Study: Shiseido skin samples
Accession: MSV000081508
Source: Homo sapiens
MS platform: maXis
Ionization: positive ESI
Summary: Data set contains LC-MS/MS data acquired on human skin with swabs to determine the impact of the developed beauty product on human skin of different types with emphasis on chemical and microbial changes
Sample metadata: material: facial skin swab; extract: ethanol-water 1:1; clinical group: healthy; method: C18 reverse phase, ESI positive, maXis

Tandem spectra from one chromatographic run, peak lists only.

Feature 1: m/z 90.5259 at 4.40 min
# m/z  INTENSITY
79.018  454
88.022  999
88.056  330

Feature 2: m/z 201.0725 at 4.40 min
# m/z  INTENSITY
114.952  90
178.977  40
182.963  88
183.044  79
195.986  66
201.075  999

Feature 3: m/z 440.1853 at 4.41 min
# m/z  INTENSITY
186.992  93
232.998  267
251.012  117
293.021  139
349.014  81
367.015  130
407.331  74
431.187  227
431.686  179
440.187  999

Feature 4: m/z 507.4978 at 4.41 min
# m/z  INTENSITY
168.980  222
320.913  226
360.868  250
391.848  220
399.008  224
404.977  240
498.492  628
505.262  230
505.333  297
507.499  999

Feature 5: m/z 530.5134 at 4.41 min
# m/z  INTENSITY
233.069  526
271.923  999
284.985  477
400.110  500
453.340  424
471.415  421
498.487  650
507.507  747
524.651  451
528.961  409

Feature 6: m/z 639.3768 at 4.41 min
# m/z  INTENSITY
89.059  60
217.157  62
233.069  71
279.111  60
317.074  72
318.082  60
549.367  66
554.064  60
579.373  63
639.370  999

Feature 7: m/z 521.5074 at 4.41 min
# m/z  INTENSITY
292.939  303
349.150  313
451.493  331
482.158  306
493.871  339
498.493  518
507.499  999
508.014  392
516.517  400
519.331  658

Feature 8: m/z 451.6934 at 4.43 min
# m/z  INTENSITY
214.985  299
221.061  178
307.012  232
367.028  383
414.860  318
431.686  371
440.189  999
440.681  341
448.754  274
449.247  222

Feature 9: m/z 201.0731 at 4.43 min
# m/z  INTENSITY
146.934  117
161.008  38
170.088  19
172.972  118
193.956  56
194.990  66
196.984  94
198.904  65
201.075  999

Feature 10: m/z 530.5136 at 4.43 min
# m/z  INTENSITY
244.911  372
247.065  301
262.919  476
323.302  286
425.839  348
437.783  335
498.494  301
507.499  999
508.015  360
528.299  518

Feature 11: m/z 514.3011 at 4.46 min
# m/z  INTENSITY
103.073  78
147.102  116
180.103  47
189.112  66
235.157  45
271.152  42
511.296  131
511.591  48
511.797  127
514.304  999

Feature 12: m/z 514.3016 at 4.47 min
# m/z  INTENSITY
103.076  94
147.103  68
148.104  53
158.091  44
177.116  34
239.147  56
511.293  131
511.802  63
512.293  34
514.303  999

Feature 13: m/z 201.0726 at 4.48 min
# m/z  INTENSITY
166.936  75
170.120  96
174.987  91
184.969  192
196.978  54
201.073  999

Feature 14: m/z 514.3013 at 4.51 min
# m/z  INTENSITY
89.061  240
103.076  271
117.091  244
123.114  188
336.100  190
453.182  220
468.325  214
496.323  236
511.782  264
514.305  999

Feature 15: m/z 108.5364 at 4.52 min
# m/z  INTENSITY
79.021  831
88.024  852
89.964  999
90.942  671
97.026  797
100.095  342

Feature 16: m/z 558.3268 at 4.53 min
# m/z  INTENSITY
103.077  124
117.091  95
133.086  83
147.101  69
221.141  61
422.330  55
555.321  84
555.820  124
556.343  81
558.331  999

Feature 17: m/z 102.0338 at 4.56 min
# m/z  INTENSITY
79.016  76
84.960  999
88.023  625
88.119  42
97.027  367

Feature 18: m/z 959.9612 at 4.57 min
# m/z  INTENSITY
357.137  81
666.714  69
722.763  82
773.175  79
779.678  104
865.972  82
900.962  63
945.847  61
955.237  63
959.962  999

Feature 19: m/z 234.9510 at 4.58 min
# m/z  INTENSITY
101.060  112
145.015  24
156.922  168
192.976  189
198.937  450
206.934  154
216.049  47
216.952  229
233.091  194
234.951  999

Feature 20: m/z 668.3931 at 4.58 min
# m/z  INTENSITY
103.075  93
117.091  57
147.107  63
177.109  48
223.152  42
267.172  43
442.382  41
665.465  56
665.921  97
668.395  999

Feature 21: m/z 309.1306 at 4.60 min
# m/z  INTENSITY
174.030  153
175.936  149
192.138  194
236.888  136
241.008  135
243.050  155
260.916  155
274.888  188
290.897  380
309.131  999

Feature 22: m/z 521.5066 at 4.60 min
# m/z  INTENSITY
103.074  349
151.082  247
177.112  287
253.118  254
395.484  409
425.287  253
498.498  296
507.494  999
518.603  385
519.331  287

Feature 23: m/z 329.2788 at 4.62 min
# m/z  INTENSITY
254.911  167
266.247  248
279.914  180
281.923  198
291.898  216
299.903  180
305.159  162
306.913  201
312.931  230
329.276  999

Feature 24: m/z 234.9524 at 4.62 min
# m/z  INTENSITY
107.083  201
123.053  214
154.949  230
198.929  240
199.909  222
206.096  328
207.057  254
216.947  328
218.956  275
234.950  999

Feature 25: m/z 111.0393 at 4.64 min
# m/z  INTENSITY
77.998  121
79.013  420
88.022  464
92.987  592
93.043  598
96.019  999
99.016  624
100.028  503

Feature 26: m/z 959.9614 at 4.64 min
# m/z  INTENSITY
179.070  77
395.473  95
437.122  70
487.409  116
490.152  72
674.700  64
704.702  123
814.331  72
864.391  76
959.970  999

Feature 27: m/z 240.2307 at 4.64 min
# m/z  INTENSITY
177.119  65
191.944  117
196.916  66
203.917  67
221.020  86
221.924  93
223.924  94
230.934  117
232.927  100
240.232  999

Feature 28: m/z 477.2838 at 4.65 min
# m/z  INTENSITY
103.076  99
117.091  80
147.111  81
209.125  126
304.695  85
321.870  77
474.275  128
474.804  163
475.274  190
477.283  999

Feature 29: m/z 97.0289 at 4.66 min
# m/z  INTENSITY
97.008  999
97.029  270

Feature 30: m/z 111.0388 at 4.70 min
# m/z  INTENSITY
79.018  249
88.023  999
96.008  230
97.028  821
97.991  267
98.894  48
99.016  276
99.860  52
100.040  205

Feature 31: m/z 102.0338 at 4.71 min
# m/z  INTENSITY
84.960  999
88.024  494
97.026  124
100.034  190

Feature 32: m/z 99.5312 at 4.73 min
# m/z  INTENSITY
78.000  107
79.021  178
88.023  999
91.026  37
96.008  201
97.030  417
97.989  125
98.024  32

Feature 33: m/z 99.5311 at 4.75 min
# m/z  INTENSITY
78.997  104
79.019  736
84.933  147
88.024  999
91.026  254
97.028  714

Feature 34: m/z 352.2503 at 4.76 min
# m/z  INTENSITY
159.063  102
179.088  116
219.085  101
280.870  110
308.914  323
313.380  117
323.379  106
333.178  105
345.875  120
352.251  999

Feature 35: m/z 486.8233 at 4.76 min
# m/z  INTENSITY
133.088  190
215.789  215
232.139  192
247.089  165
368.910  205
402.336  176
428.856  211
429.853  288
485.274  966
486.825  999

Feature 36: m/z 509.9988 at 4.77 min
# m/z  INTENSITY
103.074  386
117.089  291
133.086  508
349.201  287
433.950  275
437.246  265
498.495  590
507.298  258
507.499  999
507.998  811

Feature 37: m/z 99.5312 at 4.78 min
# m/z  INTENSITY
79.019  806
80.993  142
88.022  999
88.046  70
88.075  47
88.119  45
97.004  51
97.029  487
97.130  23

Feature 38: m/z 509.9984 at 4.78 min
# m/z  INTENSITY
103.076  599
205.138  444
229.921  516
248.916  452
323.212  478
433.782  447
462.800  403
498.489  999
507.500  755
508.270  544

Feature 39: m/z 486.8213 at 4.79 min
# m/z  INTENSITY
199.104  750
223.933  780
256.889  737
262.932  676
283.888  932
395.759  999
410.822  646
450.481  725
484.757  725
485.000  731

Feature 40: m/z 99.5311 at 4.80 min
# m/z  INTENSITY
79.018  320
88.023  999
88.082  46
90.009  122
97.007  113
97.029  502

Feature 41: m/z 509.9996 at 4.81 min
# m/z  INTENSITY
357.017  66
397.758  93
397.787  75
401.268  91
480.840  75
498.491  234
507.310  184
507.500  999
507.803  106
507.999  67

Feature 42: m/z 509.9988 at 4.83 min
# m/z  INTENSITY
433.846  129
489.479  126
498.496  406
498.991  180
499.511  124
506.809  479
507.312  450
507.497  999
507.818  279
508.003  296

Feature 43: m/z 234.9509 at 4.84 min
# m/z  INTENSITY
166.086  773
175.937  999
199.929  834
200.943  921
202.951  625
210.134  565
216.054  860
216.117  895
230.930  730
234.947  739

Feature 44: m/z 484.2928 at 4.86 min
# m/z  INTENSITY
103.078  58
117.090  68
133.087  69
147.099  55
191.126  62
332.867  43
464.877  66
481.790  62
482.282  43
484.294  999

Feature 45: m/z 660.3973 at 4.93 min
# m/z  INTENSITY
117.091  111
130.092  50
382.821  51
460.939  69
497.308  56
634.766  52
644.761  85
657.378  65
657.925  79
660.397  999

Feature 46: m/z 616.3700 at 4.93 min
# m/z  INTENSITY
117.090  223
119.099  96
486.936  119
511.441  100
572.479  122
585.959  94
613.353  94
613.888  189
614.387  151
616.370  999

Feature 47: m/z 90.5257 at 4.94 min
# m/z  INTENSITY
79.019  228
80.013  82
88.023  999
90.527  168

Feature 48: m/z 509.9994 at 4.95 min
# m/z  INTENSITY
89.061  240
395.479  231
404.483  211
446.161  199
473.499  196
498.494  521
500.794  196
506.802  341
507.303  221
507.494  999

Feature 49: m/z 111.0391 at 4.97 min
# m/z  INTENSITY
74.974  54
79.002  189
79.017  535
88.023  999
91.022  171
97.028  318
102.031  138

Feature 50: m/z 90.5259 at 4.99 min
# m/z  INTENSITY
79.018  147
88.003  32
88.023  999

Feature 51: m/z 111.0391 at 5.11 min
# m/z  INTENSITY
88.030  907
91.023  999
92.046  201
94.064  428
97.125  269
100.031  420

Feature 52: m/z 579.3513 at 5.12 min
# m/z  INTENSITY
158.095  42
177.114  43
277.103  44
328.327  40
513.815  40
576.345  62
576.832  84
576.875  45
577.347  59
579.352  999

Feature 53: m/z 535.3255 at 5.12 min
# m/z  INTENSITY
103.071  55
117.090  152
161.122  81
175.145  50
228.156  55
253.909  52
405.324  50
532.312  68
532.827  61
535.325  999

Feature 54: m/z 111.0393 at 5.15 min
# m/z  INTENSITY
88.024  347
91.026  320
92.986  195
97.028  999
100.035  539

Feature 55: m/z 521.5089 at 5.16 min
# m/z  INTENSITY
103.076  238
433.933  209
498.493  368
498.598  258
499.504  234
507.501  999
509.575  305
510.002  281
516.991  213
519.325  346

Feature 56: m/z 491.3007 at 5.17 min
# m/z  INTENSITY
158.092  770
196.057  351
201.093  345
240.049  400
357.873  354
373.821  339
427.124  425
475.510  409
488.800  480
491.300  999

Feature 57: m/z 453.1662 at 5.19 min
# m/z  INTENSITY
127.056  45
133.088  49
165.060  47
184.940  48
223.129  44
368.870  48
373.222  55
383.811  65
450.179  54
453.169  999

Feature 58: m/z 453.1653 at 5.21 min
# m/z  INTENSITY
87.043  180
103.073  183
147.102  288
173.082  179
177.115  196
197.091  168
247.086  187
409.275  172
427.291  313
453.168  999

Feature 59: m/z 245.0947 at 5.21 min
# m/z  INTENSITY
172.055  251
177.005  622
177.901  703
205.136  695
214.134  518
222.097  444
223.154  999
229.135  525
232.153  377
232.988  969

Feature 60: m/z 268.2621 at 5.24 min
# m/z  INTENSITY
207.069  68
212.956  72
222.940  65
230.931  174
235.060  86
245.105  86
248.943  85
249.935  76
250.935  99
268.262  999

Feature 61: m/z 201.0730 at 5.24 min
# m/z  INTENSITY
128.002  151
163.131  257
179.006  122
182.978  195
184.936  216
201.074  999

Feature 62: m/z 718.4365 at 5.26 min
# m/z  INTENSITY
222.049  37
323.199  38
448.841  37
481.747  40
505.718  39
664.383  37
715.420  37
715.867  37
716.461  71
718.437  999

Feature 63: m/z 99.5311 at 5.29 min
# m/z  INTENSITY
79.016  601
87.011  260
88.023  999
90.021  257
91.026  348
97.009  219
97.029  548

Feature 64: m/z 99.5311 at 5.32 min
# m/z  INTENSITY
79.018  452
81.110  53
88.024  999
97.027  402

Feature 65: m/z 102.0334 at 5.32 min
# m/z  INTENSITY
79.017  705
80.068  31
83.049  186
84.963  912
88.023  672
89.893  66
97.028  999
100.029  355

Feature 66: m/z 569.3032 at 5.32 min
# m/z  INTENSITY
117.092  85
177.111  48
331.167  52
427.300  81
438.445  50
463.240  51
489.340  585
490.353  150
551.295  100
569.304  999

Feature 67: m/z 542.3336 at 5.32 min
# m/z  INTENSITY
103.075  66
117.092  50
213.109  47
343.209  43
424.474  52
429.839  45
507.490  42
539.819  44
539.852  100
542.334  999

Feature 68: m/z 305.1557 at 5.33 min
# m/z  INTENSITY
193.055  64
212.923  52
221.867  118
222.894  75
231.060  108
263.087  41
267.924  53
295.049  73
297.894  67
305.159  999

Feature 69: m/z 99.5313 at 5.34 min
# m/z  INTENSITY
79.017  225
88.024  999
89.949  130
91.028  125
97.030  723

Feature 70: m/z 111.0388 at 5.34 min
# m/z  INTENSITY
87.004  171
88.023  999
97.027  95
97.124  174
97.985  211
99.004  76

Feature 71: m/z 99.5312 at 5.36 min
# m/z  INTENSITY
79.019  999
80.993  513
88.022  651
91.030  648
97.030  979

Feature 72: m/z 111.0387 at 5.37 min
# m/z  INTENSITY
79.018  999
82.022  292
88.018  440
91.027  58
91.092  110
97.934  254

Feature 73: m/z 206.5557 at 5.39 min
# m/z  INTENSITY
105.034  999
105.060  214
152.946  131
152.954  146
160.993  116
170.960  384
179.999  114
195.049  233
197.013  202
204.053  138

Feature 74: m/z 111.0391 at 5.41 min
# m/z  INTENSITY
92.983  444
98.974  393
109.036  999

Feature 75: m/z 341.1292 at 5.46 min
# m/z  INTENSITY
154.931  176
190.957  560
251.141  176
283.923  246
295.167  174
320.872  183
327.880  207
339.249  226
339.294  183
341.132  999

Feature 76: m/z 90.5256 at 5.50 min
# m/z  INTENSITY
79.016  238
87.429  63
88.023  999
88.525  200
88.705  28

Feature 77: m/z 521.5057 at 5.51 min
# m/z  INTENSITY
180.107  171
229.920  167
256.887  160
259.091  175
404.486  198
432.172  171
498.502  388
507.501  999
511.018  159
519.327  179

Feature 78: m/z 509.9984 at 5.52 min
# m/z  INTENSITY
155.000  266
359.951  196
423.797  191
465.732  194
480.497  286
497.005  191
498.491  619
499.493  298
507.502  999
508.006  242

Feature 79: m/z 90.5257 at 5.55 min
# m/z  INTENSITY
79.019  999
88.024  926

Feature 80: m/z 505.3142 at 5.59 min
# m/z  INTENSITY
103.073  246
117.094  306
147.100  180
169.099  188
175.135  206
264.151  197
291.109  175
441.889  216
475.279  181
505.316  999

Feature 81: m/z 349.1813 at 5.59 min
# m/z  INTENSITY
140.038  492
199.180  96
203.093  100
224.889  122
255.093  96
273.884  119
282.894  104
312.872  106
329.882  118
349.181  999

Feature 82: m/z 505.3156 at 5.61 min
# m/z  INTENSITY
103.076  122
175.136  165
217.798  102
340.412  99
368.877  104
371.810  103
498.490  209
502.306  134
503.318  999
505.319  731

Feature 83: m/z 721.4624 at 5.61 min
# m/z  INTENSITY
117.090  671
133.086  999
135.104  431
147.102  707
177.056  460
219.162  436
308.724  444
406.198  440
718.919  480
719.422  739

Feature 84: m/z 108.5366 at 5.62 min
# m/z  INTENSITY
87.004  684
88.022  550
95.032  689
96.013  625
97.030  507
97.994  507
100.031  999

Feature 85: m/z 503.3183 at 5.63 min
# m/z  INTENSITY
103.077  53
187.108  26
193.125  29
199.168  47
368.878  27
369.373  31
417.362  26
465.281  26
501.274  30
503.320  999

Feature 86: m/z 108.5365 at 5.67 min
# m/z  INTENSITY
79.018  999
96.000  619
97.983  458

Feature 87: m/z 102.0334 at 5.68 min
# m/z  INTENSITY
79.019  284
80.023  72
84.961  709
88.023  999
97.028  369
97.099  11
99.027  100
100.035  12

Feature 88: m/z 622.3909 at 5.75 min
# m/z  INTENSITY
272.161  83
499.270  100
535.286  79
572.417  82
579.830  83
589.532  95
612.179  105
619.368  91
620.414  130
622.390  999

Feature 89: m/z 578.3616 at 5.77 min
# m/z  INTENSITY
107.088  63
131.106  66
150.093  61
266.836  62
453.294  63
467.276  65
570.759  62
573.058  99
575.371  67
578.364  999

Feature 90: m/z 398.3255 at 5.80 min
# m/z  INTENSITY
265.884  23
266.885  25
274.897  26
296.294  999
297.295  163
298.304  49
316.896  26
345.875  28
357.879  29
398.323  81

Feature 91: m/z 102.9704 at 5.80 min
# m/z  INTENSITY
79.017  197
84.958  999
88.023  548
91.027  456
98.973  171
102.971  107

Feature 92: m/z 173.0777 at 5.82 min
# m/z  INTENSITY
96.994  172
124.971  260
145.952  69
154.983  185
156.957  248
173.078  999

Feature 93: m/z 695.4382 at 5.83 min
# m/z  INTENSITY
166.085  100
221.090  92
245.036  130
249.162  91
394.774  89
428.830  112
468.005  95
552.269  116
693.421  212
695.441  999

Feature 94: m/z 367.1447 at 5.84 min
# m/z  INTENSITY
202.959  388
217.068  317
225.151  394
241.146  698
243.166  317
261.176  643
271.926  336
287.187  794
321.121  439
367.147  999

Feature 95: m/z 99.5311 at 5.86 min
# m/z  INTENSITY
79.018  187
80.992  139
88.011  270
88.024  941
88.067  44
89.034  69
91.026  459
94.088  158
97.027  999

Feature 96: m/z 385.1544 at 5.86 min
# m/z  INTENSITY
152.949  198
225.148  225
269.188  464
287.184  317
305.197  260
364.187  273
365.655  200
367.147  794
368.876  239
385.157  999

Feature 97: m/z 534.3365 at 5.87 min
# m/z  INTENSITY
226.899  265
239.945  260
314.169  287
321.843  335
354.325  268
438.848  399
449.524  270
509.021  299
531.542  270
534.338  999

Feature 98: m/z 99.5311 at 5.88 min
# m/z  INTENSITY
81.939  161
88.024  999
97.031  343

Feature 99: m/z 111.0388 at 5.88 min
# m/z  INTENSITY
74.934  147
79.018  559
87.001  277
88.025  625
97.029  999
105.012  103

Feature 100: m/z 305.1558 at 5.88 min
# m/z  INTENSITY
186.906  69
220.160  100
230.928  99
251.220  71
254.872  63
276.913  67
297.896  59
303.093  66
303.215  76
305.159  999

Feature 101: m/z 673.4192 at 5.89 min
# m/z  INTENSITY
117.092  141
161.118  154
229.087  145
284.186  151
423.122  168
499.719  143
608.812  165
611.142  157
671.427  333
673.425  999

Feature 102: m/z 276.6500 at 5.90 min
# m/z  INTENSITY
177.128  274
183.079  429
184.076  390
189.043  379
207.050  292
209.153  303
248.942  368
249.942  281
266.949  999
268.954  386

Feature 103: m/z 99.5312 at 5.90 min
# m/z  INTENSITY
79.021  261
80.992  200
87.006  121
88.024  999
91.025  26
97.028  605

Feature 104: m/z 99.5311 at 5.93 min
# m/z  INTENSITY
97.030  999

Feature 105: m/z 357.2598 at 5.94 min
# m/z  INTENSITY
216.116  73
253.907  61
254.879  102
257.111  74
296.297  143
298.076  65
301.173  59
310.899  52
338.878  63
357.259  999

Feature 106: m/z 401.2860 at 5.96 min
# m/z  INTENSITY
139.112  121
147.100  87
251.720  148
276.832  124
296.297  222
311.927  105
335.897  107
363.173  92
387.876  93
401.284  999

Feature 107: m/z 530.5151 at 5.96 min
# m/z  INTENSITY
109.103  785
249.161  572
251.081  636
277.093  876
474.960  732
498.500  668
507.501  999
516.999  599
523.311  935
528.263  748

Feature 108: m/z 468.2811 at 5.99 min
# m/z  INTENSITY
95.083  584
205.037  557
292.858  850
309.200  666
333.350  503
349.174  516
354.242  503
440.100  578
465.169  557
465.552  999

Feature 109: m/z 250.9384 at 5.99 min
# m/z  INTENSITY
162.093  364
188.972  327
198.930  268
214.914  271
216.947  342
232.170  386
234.952  937
239.931  342
249.191  420
250.939  999

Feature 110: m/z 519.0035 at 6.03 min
# m/z  INTENSITY
218.095  177
250.906  190
431.265  170
433.936  164
451.483  238
493.471  182
498.486  483
507.493  999
507.993  397
517.339  176

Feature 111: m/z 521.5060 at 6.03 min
# m/z  INTENSITY
232.928  150
239.156  159
307.038  165
498.495  579
507.498  999
507.619  215
510.516  145
518.603  153
519.541  145
519.917  158

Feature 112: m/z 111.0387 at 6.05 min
# m/z  INTENSITY
79.017  777
80.018  221
87.004  117
88.023  999
88.041  172
91.031  170
97.029  680
99.010  92
100.033  494
106.034  141

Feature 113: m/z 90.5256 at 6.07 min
# m/z  INTENSITY
74.977  183
79.018  164
79.520  237
88.023  999

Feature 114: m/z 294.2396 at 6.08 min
# m/z  INTENSITY
101.021  70
111.117  62
147.118  69
223.977  81
236.168  55
262.925  58
269.907  134
275.902  87
288.897  97
294.239  999

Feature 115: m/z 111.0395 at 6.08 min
# m/z  INTENSITY
79.019  755
88.024  999
94.923  713
97.027  685

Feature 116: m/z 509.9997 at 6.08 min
# m/z  INTENSITY
262.074  212
435.776  236
452.792  279
498.492  604
499.119  204
499.955  226
501.603  226
507.499  999
508.260  238
508.497  229

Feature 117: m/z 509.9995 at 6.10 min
# m/z  INTENSITY
150.965  180
339.851  164
342.402  164
368.969  148
383.163  150
395.485  201
446.848  151
498.499  514
507.502  999
507.997  433

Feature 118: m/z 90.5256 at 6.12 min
# m/z  INTENSITY
79.018  389
82.538  131
88.023  999
88.109  25
88.524  33
90.527  336
